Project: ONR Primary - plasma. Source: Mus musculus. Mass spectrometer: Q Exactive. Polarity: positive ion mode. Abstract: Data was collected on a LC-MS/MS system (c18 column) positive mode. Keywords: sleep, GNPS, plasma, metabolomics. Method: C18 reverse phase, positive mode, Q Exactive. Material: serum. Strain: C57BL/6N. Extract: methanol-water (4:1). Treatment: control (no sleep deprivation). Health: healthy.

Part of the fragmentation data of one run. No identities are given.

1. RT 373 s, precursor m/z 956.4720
**dominant** 417.2297
**intermediate** 497.1863 373.2034
**minor** 418.2326 249.0417 205.0157 498.1896 416.2355 329.1769 347.1879 415.2348 179.0000 303.1612

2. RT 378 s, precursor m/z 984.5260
**dominant** 525.2402
**intermediate** 445.2840 526.2437
**minor** 401.2570 233.0697 357.2315 331.2155 207.0538 251.0797 287.1894 375.2405 189.0425 313.2049 481.2155 163.0275 419.2688 243.1629 446.2896

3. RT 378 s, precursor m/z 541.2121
**dominant** 461.2558
**intermediate** 417.2297 462.2589
**minor** 373.2036 249.0418 205.0157 179.0000 303.1613 347.1876 329.1769 418.2325 275.0573 460.2597 116.9632 541.2123

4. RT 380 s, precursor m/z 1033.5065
**dominant** 525.2400
**intermediate** 445.2835 401.2574 233.0696
**minor** 526.2434 529.2338 207.0538 357.2315 251.0799 331.2155 189.0433 287.1882 313.2047 375.2408 446.2867 530.2361 163.0276 528.2415 89.0597 429.3183 569.2670 527.2390

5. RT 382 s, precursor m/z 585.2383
**dominant** 505.2820
**intermediate** 461.2556 506.2848
**minor** 249.0418 205.0157 417.2298 373.2034 179.0000 275.0572 585.2407 329.1774 504.2878 462.2585 293.0677 231.0313 303.1617 347.1872 116.9632 89.0596 160.9895 222.0190 248.0326

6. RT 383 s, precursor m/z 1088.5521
**dominant** 505.2820 461.2559
**intermediate** 585.2394 506.2847 541.2116
**minor** 417.2297 462.2584 249.0423 373.2026 205.0159 586.2405 89.0598 504.2857 275.0569 503.2877

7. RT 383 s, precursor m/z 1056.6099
**dominant** 473.3446
**intermediate** 429.3182 474.3482
**minor** 89.0598 451.3631 133.0859 430.3225 468.3875 509.3939 71.0858

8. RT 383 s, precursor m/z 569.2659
**dominant** 569.2663 233.0695 489.3097
**intermediate** 207.0539 189.0433 445.2832 401.2570 251.0799 277.0954 163.0277
**minor** 357.2309 287.1890 331.2153 145.0172 243.1628 259.0851 490.3128 313.2042 375.2412 100.9908 215.0588 261.1729

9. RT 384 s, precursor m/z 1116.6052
**dominant** 569.2663
**intermediate** 489.3105 233.0695 570.2696
**minor** 445.2830 277.0953 207.0538 401.2573 251.0798 189.0434 473.3455 490.3135 357.2303 259.0850 163.0275 375.2411 331.2151 613.2914 104.1069

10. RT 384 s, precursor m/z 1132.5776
**dominant** 505.2818
**intermediate** 585.2388 506.2849
**minor** 461.2556 417.2294 249.0418 586.2418 89.0598 205.0154 504.2888 549.3065 275.0562 373.2034 503.2857 133.0859 87.0440 462.2587

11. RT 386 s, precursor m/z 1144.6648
**dominant** 517.3707
**intermediate** 473.3444 518.3740
**minor** 89.0597 133.0859 495.3883 512.4162 474.3476 177.1121 57.0704

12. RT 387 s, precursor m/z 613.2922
**dominant** 613.2925 233.0695 533.3361
**intermediate** 207.0539 189.0433 277.0955 251.0798 163.0277 489.3086
**minor** 145.0172 259.0849 401.2571 445.2829 357.2306 331.2150 534.3386 287.1890 303.1107 375.2433 100.9911 243.1632 321.1231

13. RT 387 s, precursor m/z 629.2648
**dominant** 549.3080
**intermediate** 550.3112 505.2823 205.0157 249.0417
**minor** 461.2557 179.0001 417.2298 373.2032 275.0571 629.2669 293.0670 548.3159 231.0324 506.2855 89.0598 329.1762 116.9635 248.0312 222.0188 347.1887 303.1607

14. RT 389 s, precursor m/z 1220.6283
**dominant** 549.3080
**intermediate** 629.2661 505.2827 593.3318
**minor** 550.3110 205.0161 461.2551 249.0417 275.0577 673.2911 89.0597 630.2700 178.9999 506.2823 373.2037 417.2300 548.3154 293.0676 133.0857 585.2386

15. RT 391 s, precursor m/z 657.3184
**dominant** 657.3187 233.0695 207.0538 189.0433 277.0954
**intermediate** 577.3624 251.0799 163.0276 145.0172 259.0848 533.3358
**minor** 401.2567 489.3091 303.1106 357.2319 321.1212 331.2150 287.1887 445.2836 100.9911 243.1628 578.3649

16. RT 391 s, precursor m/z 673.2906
**dominant** 593.3344
**intermediate** 594.3377 205.0157 249.0418 549.3081
**minor** 178.9999 505.2822 461.2561 373.2035 417.2298 673.2924 89.0597 275.0569 293.0676 248.0325 116.9635 329.1771 222.0189 133.0863 550.3082 303.1602 592.3441

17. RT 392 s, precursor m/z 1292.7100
**dominant** 657.3187 561.3969
**intermediate** 233.0697 577.3636 277.0958 658.3228 251.0799 207.0538
**minor** 189.0431 701.3440 533.3363 89.0599 163.0275 303.1105 605.4232 489.3100 613.2920 321.1212 259.0854 133.0858 357.2306 401.2577

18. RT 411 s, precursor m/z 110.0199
**dominant** 87.0041
**intermediate** 77.9989 110.0200
**minor** 94.0119 96.0093 86.0065 99.0137 72.9374 67.0546 90.9476 88.0041 85.0066 90.0078 98.0135

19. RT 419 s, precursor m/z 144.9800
**dominant** 121.9661
**intermediate** 62.9294 144.9821 103.9555
**minor** 103.0542 135.9818 131.9616 122.9697 122.0190 80.9394

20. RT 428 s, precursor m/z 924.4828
**dominant** 401.2347
**intermediate** 481.1913 402.2377
**minor** 442.2610 357.2085 375.2190 205.0157 522.2183 331.1929 179.0001 482.1934 400.2395 399.2392 355.1925 480.1954 398.2350 443.2634

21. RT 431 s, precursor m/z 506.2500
**dominant** 465.2190
**intermediate** 271.1940 385.2622 315.2204 506.2455 359.2466
**minor** 341.2368 466.2219 403.2729 289.2046 269.1785 297.2094 89.0596 383.2466 483.2303 312.2196 382.2622 386.2689 316.2235 253.1846 133.0861 356.2466

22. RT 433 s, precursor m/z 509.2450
**dominant** 509.2453 429.2900 271.1941
**intermediate** 315.2204 359.2467 385.2622 341.2366 289.2048
**minor** 403.2724 269.1786 430.2941 297.2091 163.0279 233.0695 207.0539 447.2990 189.0432 272.1981 145.0173 312.2225 427.2750 253.1837

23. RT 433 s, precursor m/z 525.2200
**dominant** 445.2609
**intermediate** 401.2346 446.2638
**minor** 205.0157 179.0000 249.0418 357.2086 331.1925 375.2190 444.2652 116.9633 402.2378 160.9894 311.1668 355.1924

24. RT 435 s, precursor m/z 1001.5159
**dominant** 509.2451 429.2885
**intermediate** 315.2207 385.2624 359.2468 271.1937 341.2361
**minor** 513.2397 553.2709 510.2497 403.2749 89.0598 447.2986 514.2416 233.0695 430.2925 511.2454 163.0281 207.0541 189.0442 550.2749 427.2716

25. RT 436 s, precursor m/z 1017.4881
**dominant** 445.2610
**intermediate** 489.2856 401.2334 446.2666
**minor** 449.2585 525.2200 529.2137 205.0163 133.0857 89.0599 450.2602 249.0417 375.2191 493.2903 179.0003 530.2173 444.2662 357.2093 784.4003 331.1918 955.6181 216.2351

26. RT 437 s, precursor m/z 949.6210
**dominant** 413.3234 457.3495 559.2882
**intermediate** 414.3272
**minor** 458.3540 560.2899 89.0597 439.3384 133.0859

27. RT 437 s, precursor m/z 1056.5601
**dominant** 489.2871
**intermediate** 445.2608 569.2443 490.2897
**minor** 401.2344 249.0425 205.0154 488.2925 525.2156 570.2434 487.2916 446.2654 568.2463 275.0577

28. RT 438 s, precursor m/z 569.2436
**dominant** 489.2870
**intermediate** 445.2607 490.2899
**minor** 401.2346 205.0157 249.0417 178.9999 357.2081 488.2917 331.1927 275.0575 375.2189 446.2648 116.9632 160.9892 222.0179 293.0675 569.2445

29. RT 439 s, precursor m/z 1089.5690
**dominant** 553.2711
**intermediate** 473.3146 233.0693 429.2888 554.2745
**minor** 207.0540 385.2617 597.2947 251.0803 315.2199 557.2646 359.2466 163.0279 189.0433 341.2368 271.1945 403.2734 474.3179 558.2642 277.0956 145.0170 89.0596

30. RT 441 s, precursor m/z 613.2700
**dominant** 533.3133
**intermediate** 489.2870 534.3166 249.0417
**minor** 205.0157 445.2608 401.2345 179.0001 89.0597 275.0572 532.3191 613.2714 293.0681 133.0858 490.2902 357.2084 116.9633 331.1925 231.0312 375.2196 222.0189 248.0319

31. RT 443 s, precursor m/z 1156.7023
**dominant** 501.3759
**intermediate** 545.4019 502.3792
**minor** 89.0597 479.3938 133.0858 546.4034 496.4207

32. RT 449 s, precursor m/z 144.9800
**dominant** 121.9661
**intermediate** 62.9294 103.9555 144.9821
**minor** 131.9616 135.9818 122.9696

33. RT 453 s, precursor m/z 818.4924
**dominant** 721.5069
**intermediate** 722.5108 233.0694
**minor** 207.0538 277.0952 189.0432 89.0597 163.0279 251.0796 133.0861 234.0718 145.0173 278.0981 737.4688 230.0699

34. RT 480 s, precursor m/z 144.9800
**dominant** 121.9661
**intermediate** 62.9294 103.9555 144.9821
**minor** 131.9616 135.9817 122.9696 80.9395

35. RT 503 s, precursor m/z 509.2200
**dominant** 397.3288 398.3319 429.2661
**minor** 179.0003 205.0162 350.3052 430.2704 470.2933 385.2413 89.0598 116.9635 359.2251

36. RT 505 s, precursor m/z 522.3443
**dominant** 397.3286 441.3550
**intermediate** 442.3582 398.3325
**minor** 477.2871 443.3605 89.0598

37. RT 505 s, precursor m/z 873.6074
**dominant** 499.2671 397.3287
**intermediate** 500.2705
**minor** 142.9385 398.3315 89.0599 133.0854 419.3092

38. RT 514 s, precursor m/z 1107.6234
**dominant** 587.3198
**intermediate** 543.2936 588.3232
**minor** 467.3685 142.9387 544.2990 507.3629

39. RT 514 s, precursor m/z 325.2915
**dominant** 93.0367 75.0263 284.2943 116.0526 325.2917
**minor** 261.8942 57.0704 233.8995 107.0524 69.0702 71.0858 284.9116 285.2967 85.1013 88.0757 95.0856 116.9719 256.9161 238.8787 81.0699 60.0448 284.3237

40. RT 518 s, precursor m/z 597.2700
**dominant** 517.3184
**intermediate** 518.3224 473.2922 205.0159
**minor** 249.0420 429.2665 89.0597 179.0000 133.0860 516.3231 275.0576 385.2414 359.2243 474.2963 57.0703 116.9635 177.1119

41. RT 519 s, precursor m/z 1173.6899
**dominant** 529.4075 631.3463
**intermediate** 485.3807 530.4113
**minor** 632.3501 511.3964 587.3168 608.6156 777.6530 486.3848 460.2761 684.7188 405.4774 345.3724

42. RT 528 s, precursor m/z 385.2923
**dominant** 385.2923
**minor** 92.0526 81.0701 95.0854

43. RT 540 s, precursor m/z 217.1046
**dominant** 217.1046 153.9368
**intermediate** 135.9263 176.9529
**minor** 151.9399 133.9297 175.0992 174.9554 80.9479 176.0808 171.9467 152.9391 175.0849 134.0711 175.9549 152.9639 118.9667 174.1029 176.1179 167.9530 116.9716 148.0870

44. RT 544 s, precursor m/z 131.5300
**dominant** 88.0043 87.0041 111.0202 97.0095
**intermediate** 113.9636 77.9989 89.0020 115.9640 110.0200
**minor** 112.0178 78.9990 95.0120 98.0072 100.0143 94.0118 96.0094 99.0136 116.9720 117.9594 90.0085 85.0068 104.0173

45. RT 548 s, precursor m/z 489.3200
**dominant** 489.3221
**minor** 133.0863 106.0864 89.0598 95.0857 181.9095 88.0760 80.9686

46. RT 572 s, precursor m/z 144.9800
**dominant** 121.9662
**intermediate** 62.9295 103.9556 144.9822
**minor** 131.9617 135.9819 122.9698

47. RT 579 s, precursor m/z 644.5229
**dominant** 366.3003
**intermediate** 644.5232 348.2896
**minor** 367.3039 388.2821 89.0598 59.0496 106.0863 344.2563 133.0863 326.3049 88.0755 327.3086 87.0439 117.0907 350.3035 349.2939

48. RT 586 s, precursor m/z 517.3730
**dominant** 517.3723
**minor** 115.9640 387.7586 73.9194 77.0988

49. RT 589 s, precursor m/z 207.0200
**dominant** 115.9642
**intermediate** 133.9747 156.9908 184.0016
**minor** 165.9910 207.0178 116.9725 129.9798 138.9799 142.9748 84.9459 139.9878 125.9722

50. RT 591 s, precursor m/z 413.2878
**dominant** 413.2862
**minor** 106.0306 218.2526 71.0857

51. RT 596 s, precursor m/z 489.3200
**dominant** 489.3191
**intermediate** 115.9642
**minor** 234.9377 287.2337 229.0197 179.9978

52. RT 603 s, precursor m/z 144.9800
**dominant** 121.9661
**intermediate** 62.9295 144.9822 103.9556
**minor** 131.9617 135.9818 122.9698

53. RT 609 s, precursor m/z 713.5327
**dominant** 713.5355
**intermediate** 255.2308
**minor** 95.0858 111.0445 111.8861 166.9523 258.8578 164.8985

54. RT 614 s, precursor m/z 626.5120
**dominant** 350.3054
**intermediate** 626.5117 351.3087
**minor** 326.3049 298.2741 324.2894 348.2913 88.0754

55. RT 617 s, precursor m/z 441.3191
**dominant** 117.9596
**intermediate** 306.3430 404.8179 158.9859 90.8822 53.0592 67.8804 50.9296

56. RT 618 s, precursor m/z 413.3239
**dominant** 413.3259
**minor** 76.0726 271.8410 143.0916 87.0053 151.8670 69.0789

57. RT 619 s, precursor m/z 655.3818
**dominant** 655.3795 350.3001 349.2935 351.3081 352.3134 353.3243 354.3277 348.2903
**intermediate** 326.3066
**minor** 59.0494 631.9263 289.9546 53.9741 51.0157 60.0398

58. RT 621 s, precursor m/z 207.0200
**dominant** 115.9642
**intermediate** 133.9747 156.9908
**minor** 184.0016 165.9911 207.0175 116.9724 129.9799 84.9459 138.9799 142.9746

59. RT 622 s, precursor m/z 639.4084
**dominant** 283.2632 59.0496 269.2477 87.0442 458.2543
**intermediate** 181.0961 167.1516 611.3240 511.8290 105.0700

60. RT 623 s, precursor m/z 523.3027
**dominant** 523.3027
**intermediate** 240.2313 268.2632 296.2944 324.3251
**minor** 117.9596 278.2371 175.8434 387.3952 267.2811

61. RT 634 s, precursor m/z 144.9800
**dominant** 121.9662
**intermediate** 62.9295 103.9556 144.9822
**minor** 131.9618 135.9819

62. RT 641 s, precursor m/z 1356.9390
**dominant** 495.2663 551.3288 439.2044 663.4551 607.3894
**intermediate** 383.1410 496.2698
**minor** 57.0704 344.9188 163.9066 156.1058 114.9834 165.8277

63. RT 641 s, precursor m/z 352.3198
**dominant** 352.3212
**minor** 311.8546 154.0369 142.9382
